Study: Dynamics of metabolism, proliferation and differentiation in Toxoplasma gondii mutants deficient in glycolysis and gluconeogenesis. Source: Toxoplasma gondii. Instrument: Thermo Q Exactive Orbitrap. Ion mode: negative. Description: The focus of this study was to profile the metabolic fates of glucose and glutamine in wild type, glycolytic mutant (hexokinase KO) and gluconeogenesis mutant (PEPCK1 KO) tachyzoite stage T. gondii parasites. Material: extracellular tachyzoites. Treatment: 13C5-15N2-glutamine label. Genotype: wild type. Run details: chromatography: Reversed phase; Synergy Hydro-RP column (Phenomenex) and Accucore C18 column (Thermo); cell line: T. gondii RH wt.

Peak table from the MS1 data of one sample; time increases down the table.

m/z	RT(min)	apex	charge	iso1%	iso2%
126.904	7.82	1.5e5	-	-	-
131.070	7.82	1.4e5	-	-	-
146.960	7.82	6.9e4	-	-	-
126.904	7.85	1.4e5	-	-	-
131.070	7.87	1.3e5	-	-	-
128.034	7.89	1.2e5	-	-	-
416.187	7.89	4.2e4	1	26	-
132.867	7.89	1.2e5	-	-	-
122.024	7.90	1.4e5	-	-	-
418.166	7.90	3.8e4	-	-	-
146.960	7.90	8.2e4	-	-	-
117.055	7.91	9.6e4	-	-	-
122.024	7.94	1.5e5	-	-	-
131.070	7.97	1.5e5	-	-	-
132.867	8.00	1.3e5	-	-	-
131.070	8.01	1.4e5	-	-	-
500.237	8.01	7.3e4	1	26	-
340.188	8.02	3.9e5	1	20	-
126.904	8.02	1.3e5	-	-	-
134.048	8.03	1.2e5	-	-	-
132.867	8.07	1.3e5	-	-	-
209.045	8.08	1.0e5	-	-	-
321.095	8.08	8.9e4	-	-	-
131.070	8.09	1.4e5	-	-	-
122.024	8.09	1.6e5	-	-	-
122.024	8.13	1.5e5	-	-	-
137.023	8.13	1.3e5	-	-	-
146.960	8.13	7.9e4	-	-	-
127.039	8.14	1.0e5	-	-	-
117.055	8.14	9.1e4	-	-	-
131.070	8.14	1.4e5	-	-	-
134.048	8.17	1.3e5	-	-	-
137.023	8.18	1.3e5	-	-	-
126.904	8.19	1.4e5	-	-	-
131.070	8.25	1.4e5	-	-	-
146.960	8.25	8.2e4	-	-	-
126.904	8.26	1.4e5	-	-	-
132.867	8.26	1.3e5	-	-	-
134.048	8.26	1.1e5	-	-	-
132.867	8.29	1.2e5	-	-	-
320.886	8.29	3.4e4	-	-	-
131.070	8.31	1.3e5	-	-	-
137.023	8.33	1.2e5	-	-	-
132.867	8.36	1.3e5	-	-	-
131.070	8.36	1.4e5	-	-	-
157.871	8.38	9.8e4	-	-	-
146.960	8.43	7.7e4	-	-	-
103.039	8.43	7.8e4	-	-	-
128.034	8.44	1.6e5	-	-	-
134.048	8.44	1.5e5	-	-	-
122.024	8.44	1.5e5	-	-	-
152.978	8.46	5.3e4	-	-	-
131.070	8.48	1.3e5	-	-	-
146.960	8.48	6.9e4	-	-	-
132.867	8.50	1.3e5	-	-	-
486.257	8.51	3.5e4	-	-	-
131.070	8.52	1.4e5	-	-	-
126.904	8.52	1.4e5	-	-	-
137.023	8.53	1.3e5	-	-	-
132.867	8.53	1.3e5	-	-	-
129.018	8.53	1.0e5	-	-	-
146.960	8.55	8.3e4	-	-	-
131.070	8.56	1.3e5	-	-	-
117.055	8.56	9.3e4	-	-	-
192.066	8.60	9.3e4	-	-	-
122.024	8.63	1.5e5	-	-	-
132.867	8.63	1.4e5	-	-	-
137.023	8.63	1.2e5	-	-	-
131.070	8.64	1.4e5	-	-	-
126.904	8.64	1.4e5	-	-	-
122.024	8.65	1.5e5	-	-	-
390.167	8.66	4.8e4	-	-	-
418.166	8.67	3.6e4	1	27	-
131.070	8.68	1.4e5	-	-	-
453.236	8.68	3.9e4	1	30	-
146.960	8.69	7.6e4	-	-	-
126.904	8.70	1.5e5	-	-	-
146.960	8.73	8.9e4	-	-	-
348.099	8.73	4.8e4	-	-	-
358.199	8.73	3.4e4	-	-	-
132.867	8.75	1.4e5	-	-	-
178.880	8.75	3.8e4	-	-	-
122.024	8.77	1.6e5	-	-	-
218.817	8.80	4.4e4	-	-	-
122.024	8.80	1.6e5	-	-	-
117.055	8.82	8.8e4	-	-	-
131.070	8.85	1.3e5	-	-	-
132.867	8.88	1.4e5	-	-	-
145.086	8.88	1.2e5	-	-	-
126.904	8.90	1.5e5	-	-	-
278.829	8.90	3.6e4	-	-	-
127.039	8.91	1.1e5	-	-	-
131.070	8.94	1.4e5	-	-	-
117.055	8.94	1.0e5	-	-	-
155.873	8.96	1.6e5	-	-	-
122.024	8.96	1.5e5	-	-	-
269.151	8.99	1.4e5	-	-	-
134.048	8.99	1.2e5	-	-	-
132.867	9.01	1.4e5	-	-	-
134.048	9.01	9.3e4	-	-	-
137.023	9.02	1.3e5	-	-	-
122.024	9.03	1.5e5	-	-	-
122.024	9.05	1.5e5	-	-	-
132.867	9.08	1.5e5	-	-	-
220.814	9.08	3.7e4	-	-	-
244.851	9.09	3.7e4	-	-	-
126.904	9.09	1.6e5	-	-	-
386.176	9.10	1.1e5	1	21	-
132.867	9.10	1.4e5	-	-	-
146.960	9.12	7.4e4	-	-	-
137.023	9.14	1.2e5	-	-	-
134.048	9.16	1.0e5	-	-	-
126.904	9.17	1.4e5	-	-	-
126.904	9.19	1.5e5	-	-	-
122.024	9.21	1.5e5	-	-	-
131.070	9.21	1.4e5	-	-	-
137.023	9.21	1.3e5	-	-	-
132.867	9.23	1.4e5	-	-	-
117.055	9.23	9.1e4	-	-	-
146.960	9.25	6.9e4	-	-	-
141.018	9.27	3.8e4	-	-	-
215.009	9.28	6.5e4	-	-	-
137.023	9.29	1.2e5	-	-	-
146.960	9.30	7.9e4	-	-	-
132.867	9.31	1.7e5	-	-	-
183.848	9.34	1.4e5	-	-	-
185.845	9.34	9.3e4	-	-	-
187.860	9.34	4.1e4	-	-	-
126.904	9.38	1.6e5	-	-	-
134.048	9.38	1.3e5	-	-	-
137.023	9.38	1.2e5	-	-	-
930.505	9.41	3.8e4	1	60	-
117.055	9.41	9.2e4	-	-	-
256.955	9.44	3.0e5	-	-	-
127.075	9.45	1.1e5	-	-	-
146.960	9.46	7.7e4	-	-	-
131.070	9.46	1.3e5	-	-	-
129.018	9.46	1.0e5	-	-	-
188.035	9.46	4.2e4	-	-	-
137.023	9.52	1.3e5	-	-	-
164.034	9.53	1.4e5	1	9	-
228.960	9.53	1.1e5	-	-	-
150.982	9.53	5.2e4	-	-	-
315.833	9.53	9.8e4	-	-	-
131.070	9.54	1.3e5	-	-	-
306.938	9.55	6.9e4	-	-	-
832.428	9.56	5.3e4	2	83	-
131.070	9.60	1.2e5	-	-	-
315.135	9.61	8.0e4	1	20	-
275.880	9.62	3.7e4	-	-	-
131.070	9.66	1.4e5	-	-	-
146.960	9.66	7.7e4	-	-	-
271.166	9.71	1.9e5	1	16	-
307.143	9.71	4.3e4	-	-	-
418.148	9.72	3.8e4	1	26	-
757.400	9.72	5.1e4	-	-	-
351.112	9.73	3.9e4	-	-	-
126.904	9.75	1.7e5	-	-	-
317.830	9.76	7.7e4	1	12	-
122.024	9.78	1.5e5	-	-	-
117.055	9.79	9.2e4	-	-	-
566.769	9.81	3.5e4	2	71	-
152.978	9.82	5.4e4	-	-	-
146.960	9.83	7.6e4	-	-	-
116.927	9.83	1.5e5	-	-	-
801.427	9.83	7.6e4	1	42	35
131.070	9.84	1.3e5	-	-	-
354.053	9.88	6.3e4	-	-	-
122.024	9.90	1.4e5	-	-	-
159.055	9.90	1.3e5	1	10	-
135.044	9.90	4.1e4	-	-	-
179.034	9.90	2.1e5	1	12	-
339.115	9.90	1.3e5	1	12	-
341.112	9.93	5.0e4	-	-	-
170.832	9.93	5.3e4	-	-	-
855.482	9.95	1.1e5	1	39	14
845.453	9.96	2.2e5	1	43	39
353.049	9.97	2.8e5	-	-	-
122.024	9.99	1.4e5	-	-	-
146.960	10.01	7.5e4	-	-	-
233.083	10.02	3.6e4	-	-	-
175.097	10.02	3.5e4	-	-	-
162.019	10.02	4.1e4	-	-	-
901.514	10.03	6.4e4	-	-	-
126.904	10.03	1.8e5	-	-	-
261.134	10.03	7.8e4	-	-	-
530.302	10.04	4.0e4	-	-	-
900.512	10.05	1.9e5	-	-	-
230.956	10.07	9.6e4	-	-	-
131.070	10.10	1.4e5	-	-	-
137.023	10.11	1.3e5	-	-	-
189.112	10.11	5.3e4	-	-	-
229.874	10.12	4.5e4	-	-	-
960.524	10.13	3.7e4	-	-	-
121.028	10.14	1.7e5	-	-	-
409.165	10.14	4.6e4	-	-	-
165.018	10.15	5.7e4	-	-	-
372.214	10.15	4.0e4	-	-	-
366.134	10.16	4.1e4	-	-	-
763.872	10.16	3.8e4	-	-	-
